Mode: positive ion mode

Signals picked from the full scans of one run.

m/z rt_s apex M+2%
218.148 344 4.8e3 -
149.058 345 9.9e3 -
359.233 345 4.2e3 -
441.205 345 4.0e3 -
625.244 345 3.6e3 -
81.520 345 2.5e4 -
416.337 346 6.1e3 -
125.083 346 4.0e3 -
512.333 346 3.9e3 -
186.031 346 3.6e3 -
338.074 346 4.7e3 -
281.048 346 4.2e3 -
337.078 346 1.6e4 -
410.264 346 4.6e3 -
415.352 346 3.6e3 -
452.276 346 1.5e4 -
374.316 346 8.4e3 -
605.549 346 5.6e3 -
242.282 347 1.0e4 -
761.587 347 6.2e3 -
217.104 347 3.7e3 -
595.264 348 6.3e3 -
494.550 348 2.1e4 -
578.276 348 1.9e4 -
308.615 348 1.0e4 -
258.650 348 7.5e3 -
300.626 348 4.6e3 -
372.311 348 6.6e3 -
275.644 348 6.6e3 -
476.310 348 5.2e3 -
304.298 349 1.4e4 -
502.290 349 4.7e3 -
482.322 350 2.6e4 -
422.265 350 4.0e3 -
371.265 350 3.9e3 -
255.193 350 2.8e4 -
260.638 350 7.3e3 -
272.933 350 8.0e3 -
218.148 350 4.2e3 -
255.945 351 1.1e4 -
322.292 351 5.8e3 -
293.212 351 4.2e3 -
277.236 351 7.9e3 -
256.299 351 6.1e3 -
322.296 351 5.9e3 -
464.313 351 3.6e3 -
603.533 351 4.8e3 -
574.526 351 4.3e3 -
343.245 352 1.9e4 -
761.583 352 6.4e3 -
302.304 352 2.0e4 -
511.157 352 1.7e4 -
527.129 352 9.4e3 13
284.292 352 5.6e3 -
437.190 352 3.9e3 -
284.295 352 6.2e3 -
256.954 352 3.8e3 -
478.299 353 5.8e3 -
415.353 353 1.2e4 -
568.341 354 8.1e3 -
391.245 354 5.5e3 -
293.212 354 4.8e3 -
218.148 354 4.2e3 -
542.320 355 2.2e4 -
604.291 355 9.6e3 -
271.660 355 6.0e3 -
520.575 355 5.8e3 -
621.275 355 3.6e3 -
544.338 355 1.8e4 -
291.646 355 6.0e3 -
240.099 355 5.1e3 -
319.191 355 4.6e3 -
621.284 355 4.0e3 -
291.197 356 4.9e3 -
255.945 356 1.1e4 -
218.151 356 4.3e3 -
442.353 356 4.1e3 -
440.274 357 5.1e3 -
184.984 357 3.9e3 -
229.139 357 4.2e3 -
566.274 357 1.2e4 -
269.643 357 9.2e3 -
302.614 357 7.3e3 -
125.085 357 4.5e3 -
504.306 358 2.3e4 -
482.550 358 1.0e4 -
526.293 358 1.3e4 -
583.264 358 4.4e3 -
255.945 358 1.1e4 -
231.904 358 5.3e3 -
398.326 358 4.1e3 -
652.288 359 4.2e3 -
303.648 359 2.8e4 -
473.195 360 7.9e3 -
500.270 360 6.6e3 -
503.297 360 6.4e3 -
258.623 360 6.3e3 -
516.241 360 5.0e3 -
460.274 360 4.1e3 -
590.317 360 1.3e4 7
457.399 360 1.1e4 -
337.272 360 4.7e3 -
518.291 360 3.8e3 -
188.919 361 1.6e4 -
231.909 361 1.1e4 -
77.038 361 6.3e3 -
273.956 361 6.0e3 -
319.192 361 8.2e3 -
782.565 361 4.1e3 -
621.282 361 2.8e4 5
483.247 361 2.5e4 -
566.320 361 2.3e4 -
542.558 361 2.1e4 -
459.355 361 1.9e4 -
627.297 361 1.7e4 12
313.635 361 1.6e4 -
588.313 361 1.1e4 -
551.310 361 8.9e3 -
281.645 361 8.6e3 -
288.635 361 7.8e3 -
550.303 361 7.7e3 -
531.324 361 6.7e3 -
240.099 361 6.5e3 -
308.622 361 5.3e3 -
581.796 361 5.0e3 -
626.269 361 5.0e3 -
503.332 361 4.9e3 -
689.258 361 4.3e3 -
610.312 361 4.1e3 -
283.657 361 3.8e3 -
619.254 361 3.6e3 -
589.785 361 3.6e3 -
594.263 361 3.5e3 -
330.120 362 1.3e4 -
372.525 362 6.0e3 -
327.077 362 5.6e3 -
643.269 362 5.2e3 -
287.632 362 3.9e3 -
316.610 362 4.4e3 -
436.281 363 1.7e4 -
354.289 363 3.6e3 -
814.426 364 7.8e3 -
289.156 364 3.7e3 -
330.334 365 1.1e4 -
272.936 365 7.1e3 -
184.984 365 4.3e3 -
303.230 365 6.1e3 -
616.344 365 5.8e3 -
812.409 365 3.8e3 -
272.933 366 6.8e3 -
605.548 366 5.8e3 -
448.341 366 4.0e3 -
231.907 366 5.7e3 -
437.191 366 3.5e3 -
184.002 366 1.1e4 -
282.903 366 4.0e3 -
468.344 367 6.3e3 -
424.283 367 2.5e4 -
235.169 367 1.4e4 -
369.350 368 1.2e4 -
412.777 368 3.6e3 -
273.646 368 1.6e4 -
115.962 368 7.3e3 -
466.327 368 5.2e3 -
528.310 368 3.7e3 -
492.239 369 6.8e3 -
449.195 369 6.5e3 -
246.623 369 1.4e4 -
530.321 369 1.1e4 -
304.655 369 8.4e3 -
279.233 370 2.6e4 -
592.334 370 7.4e3 -
494.289 370 6.3e3 -
506.360 370 3.8e3 -
595.257 370 4.0e3 -
406.759 370 3.8e3 -
295.194 370 1.4e4 -
497.972 370 1.4e4 -
586.302 370 1.1e4 -
318.621 370 7.9e3 -
280.674 370 7.8e3 -
618.245 370 5.9e3 -
260.156 370 5.1e3 -
648.272 370 4.7e3 -
457.201 370 3.8e3 -
258.640 370 3.5e3 -
336.221 370 2.8e4 -
276.650 370 2.8e4 -
301.634 370 1.9e4 -
564.314 370 1.7e4 23
507.324 370 1.5e4 -
518.732 370 1.3e4 -
259.658 370 1.3e4 -
356.528 370 1.1e4 -
762.974 370 1.0e4 -
318.119 370 8.5e3 -
269.643 370 8.4e3 -
557.798 370 8.1e3 -
502.343 370 8.0e3 -
665.260 370 7.1e3 -
991.665 370 7.0e3 -
460.250 370 6.9e3 -
374.187 370 6.7e3 -
526.301 370 6.5e3 -
267.943 370 6.5e3 -
549.304 370 6.1e3 -
354.232 370 5.7e3 -
797.476 370 4.4e3 -
565.791 370 4.3e3 -
281.171 370 4.2e3 -
297.146 370 4.1e3 -
805.472 370 3.8e3 -
557.290 370 3.8e3 -
527.311 370 3.7e3 -
595.264 370 3.7e3 -
351.201 370 3.6e3 -
269.647 371 7.7e3 -
619.266 371 5.8e3 -
576.281 371 5.1e3 -
602.273 371 4.5e3 -
524.300 371 4.3e3 -
565.779 371 3.8e3 -
280.174 371 1.7e4 -
105.110 371 5.6e3 -
758.568 371 5.0e3 -
504.343 371 3.9e3 -
332.329 373 7.1e3 -
337.273 373 6.7e3 -
229.139 373 3.9e3 -
255.942 374 9.8e3 -
225.911 374 5.5e3 -
99.512 374 5.1e3 -
133.062 374 3.5e3 -
184.984 374 4.4e3 -
217.104 374 4.0e3 -
282.903 374 4.0e3 -
548.406 374 3.6e3 -
90.507 374 1.4e4 -
399.769 374 6.7e3 -
185.114 375 6.5e3 -
91.504 375 6.3e3 -
218.151 375 4.0e3 -
303.231 375 1.7e4 -
184.002 375 1.0e4 -
115.961 375 7.3e3 -
231.904 375 5.0e3 -
327.229 375 4.5e3 -
236.999 375 4.2e3 -
796.537 375 1.4e4 12
371.265 375 6.9e3 -
642.361 375 4.9e3 -
125.083 375 4.8e3 -
327.233 375 4.5e3 -
373.232 375 3.8e3 -
600.349 376 2.1e4 -
292.656 376 1.3e4 -
319.652 376 5.3e3 -
532.384 376 3.8e3 -
291.252 376 2.3e4 -
336.309 376 1.8e4 -
255.628 376 1.7e4 -
757.468 376 1.5e4 -
568.334 376 1.3e4 -
538.243 376 9.7e3 -
151.096 376 7.0e3 -
265.596 376 5.4e3 -
365.133 376 5.1e3 -
247.630 376 5.0e3 -
380.334 376 4.4e3 -
560.224 376 4.2e3 -
725.556 376 3.9e3 -
780.547 376 3.6e3 -
357.261 376 2.9e4 -
437.282 376 2.0e4 -
335.278 376 1.9e4 -
490.222 376 1.2e4 -
782.563 376 8.1e3 -
329.210 376 4.8e3 -
375.203 376 4.5e3 -
510.211 376 4.4e3 -
467.207 376 4.0e3 -
603.297 377 2.4e4 -
473.268 377 1.7e4 -
454.678 377 1.6e4 -
472.214 377 8.0e3 -
945.524 377 7.6e3 -
665.253 377 4.5e3 -
691.460 377 4.3e3 -
513.264 377 1.9e4 -
598.282 377 1.2e4 -
259.147 377 1.0e4 -
433.227 377 7.9e3 -
586.303 377 7.9e3 -
505.278 377 6.6e3 -
474.747 377 5.6e3 -
310.630 377 5.2e3 -
431.185 377 5.1e3 -
519.559 377 4.5e3 -
739.897 377 3.9e3 -
486.300 377 2.3e4 -
472.768 377 9.0e3 -
993.114 377 8.8e3 -
318.616 377 8.2e3 -
463.764 377 7.0e3 -
760.928 377 6.1e3 -
143.952 377 5.2e3 -
326.108 377 4.6e3 -
393.238 377 3.9e3 -
412.770 377 3.8e3 -
482.735 378 1.6e4 -
752.944 378 1.0e4 -
971.591 378 9.3e3 31
558.300 378 8.6e3 -
566.288 378 8.3e3 -
557.286 378 7.9e3 -
729.415 378 5.2e3 -
981.627 378 4.9e3 -
506.275 378 4.1e3 -
789.975 378 3.9e3 -
289.177 378 2.6e4 -
534.788 378 1.5e4 -
647.433 378 8.9e3 -
140.543 378 8.1e3 -
290.176 378 6.0e3 -
990.121 378 5.7e3 -
837.837 378 5.2e3 -
295.642 378 4.7e3 -
185.074 378 4.5e3 -
660.491 378 4.3e3 -
784.460 378 4.1e3 -
832.850 378 3.8e3 -
218.983 378 3.7e3 -
177.957 378 2.3e4 -
503.277 378 1.9e4 -
521.637 378 1.9e4 -
351.202 378 1.8e4 -
527.300 378 1.7e4 -
374.188 378 1.5e4 -
730.406 378 1.1e4 -
260.658 378 1.0e4 -
517.811 378 9.1e3 -
275.634 378 8.5e3 -
685.389 378 8.5e3 -
544.280 378 6.0e3 -
552.262 378 5.2e3 -
161.979 378 4.6e3 -
591.263 378 3.6e3 -
343.338 378 3.6e3 -
517.312 379 3.0e4 -
992.396 379 2.6e4 -
258.640 379 2.5e4 -
500.984 379 1.5e4 -
291.617 379 9.5e3 -
159.946 379 9.1e3 -
270.144 379 8.6e3 -
603.412 379 7.3e3 -
296.057 379 6.9e3 -
791.950 379 5.3e3 -
539.283 379 4.7e3 -
519.816 379 3.9e3 -
444.364 379 3.8e3 -
648.449 379 3.5e3 -
771.964 379 3.1e4 -
518.732 379 2.9e4 -
516.047 379 2.3e4 -
269.160 379 2.0e4 -
522.800 379 2.0e4 -
478.549 379 1.8e4 -
772.957 379 1.7e4 -
507.556 379 1.7e4 -
260.159 379 1.7e4 -
297.149 379 1.6e4 -
268.318 379 1.3e4 -
485.775 379 1.2e4 -
926.514 379 1.2e4 -
277.665 379 1.2e4 -
796.970 379 1.0e4 -
763.619 379 8.9e3 -
641.363 379 8.4e3 -
681.421 379 8.0e3 -
200.973 379 5.9e3 -
872.849 379 4.9e3 -
782.948 379 4.6e3 -
361.514 379 4.6e3 -
295.191 379 3.9e3 -
774.953 379 3.7e3 -
203.972 379 3.6e3 -
522.793 379 1.9e4 -
342.336 379 1.4e4 -
534.793 379 1.4e4 -
805.465 379 1.3e4 -
521.970 379 1.3e4 -
543.274 379 1.1e4 -
997.676 379 1.1e4 -
268.824 379 8.1e3 -
314.029 379 7.5e3 -
730.906 379 7.4e3 -
564.771 379 7.1e3 -
516.648 379 6.6e3 -
361.522 379 4.4e3 -
